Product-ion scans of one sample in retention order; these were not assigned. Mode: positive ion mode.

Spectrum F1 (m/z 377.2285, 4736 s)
HIGH [40-100%] | 359.3285
MID [10-40%] | 317.2936,319.1323,327.3124,345.2909,360.2216
LOW [0-10%] | 279.0553,289.3386,341.3889,342.2488

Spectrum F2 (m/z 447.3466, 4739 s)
HIGH [40-100%] | 141.1374,289.1680
MID [10-40%] | 307.2562
LOW [0-10%] | 149.0403

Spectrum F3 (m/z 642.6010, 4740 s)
HIGH [40-100%] | 642.5958
LOW [0-10%] | 95.0855,107.0853,109.1012,123.0825,123.1165,135.0787,255.2279,282.7270,563.4915

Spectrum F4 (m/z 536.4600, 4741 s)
HIGH [40-100%] | 149.0448,281.0510,299.0615,415.0365
MID [10-40%] | 223.0636,341.0179,344.9761,359.0283,417.8565,476.8696

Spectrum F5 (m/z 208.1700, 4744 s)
HIGH [40-100%] | 208.1694
LOW [0-10%] | 166.0860,166.1228,166.1590,190.1584

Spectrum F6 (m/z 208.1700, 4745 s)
HIGH [40-100%] | 166.1618,191.1853
MID [10-40%] | 135.0782,148.1131,149.1803,150.1596,152.0942,190.1366
LOW [0-10%] | 110.0643,179.1719

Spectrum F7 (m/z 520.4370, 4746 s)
HIGH [40-100%] | 502.5429,503.5161
MID [10-40%] | 460.3942,461.3506,462.4563
LOW [0-10%] | 463.3430,464.4593,484.7173,485.5689,504.2155

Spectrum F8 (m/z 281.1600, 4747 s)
HIGH [40-100%] | 206.1257,207.1080,263.2298
MID [10-40%] | 150.0191,151.0531,205.1536,264.2154
LOW [0-10%] | 149.0216,235.2518,245.2095

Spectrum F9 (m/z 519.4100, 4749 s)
HIGH [40-100%] | 501.5249
MID [10-40%] | 445.4599,459.3774,461.4272,502.5169
LOW [0-10%] | 195.1142,255.1863,460.4761,483.5135,491.5955

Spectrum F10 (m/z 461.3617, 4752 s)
HIGH [40-100%] | 149.0232
MID [10-40%] | 255.1194
LOW [0-10%] | 195.0982

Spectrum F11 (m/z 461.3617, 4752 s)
HIGH [40-100%] | 99.1225,141.0751,155.1530,289.2353,303.1574,443.3862
MID [10-40%] | 85.0983,307.2617,321.2480,403.2657

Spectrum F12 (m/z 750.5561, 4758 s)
HIGH [40-100%] | 109.0995,123.1165,138.0860,155.9059,185.9272,321.7588,448.1246,495.2619,658.3617,737.0475

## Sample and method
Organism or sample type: Mus musculus; MERS coronavirus
Mass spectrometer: LTQ Orbitrap Velos
This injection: dose: 5x10^4 pfu; method: lipidomics LC-MS/MS positive mode, LTQ Orbitrap Velos, HSS T3; strain: C57BL/6J-hDPP4; time: day 7; treatment: icMERS-CoV MA1 infection, 5x10^4 pfu; material: lung
Study: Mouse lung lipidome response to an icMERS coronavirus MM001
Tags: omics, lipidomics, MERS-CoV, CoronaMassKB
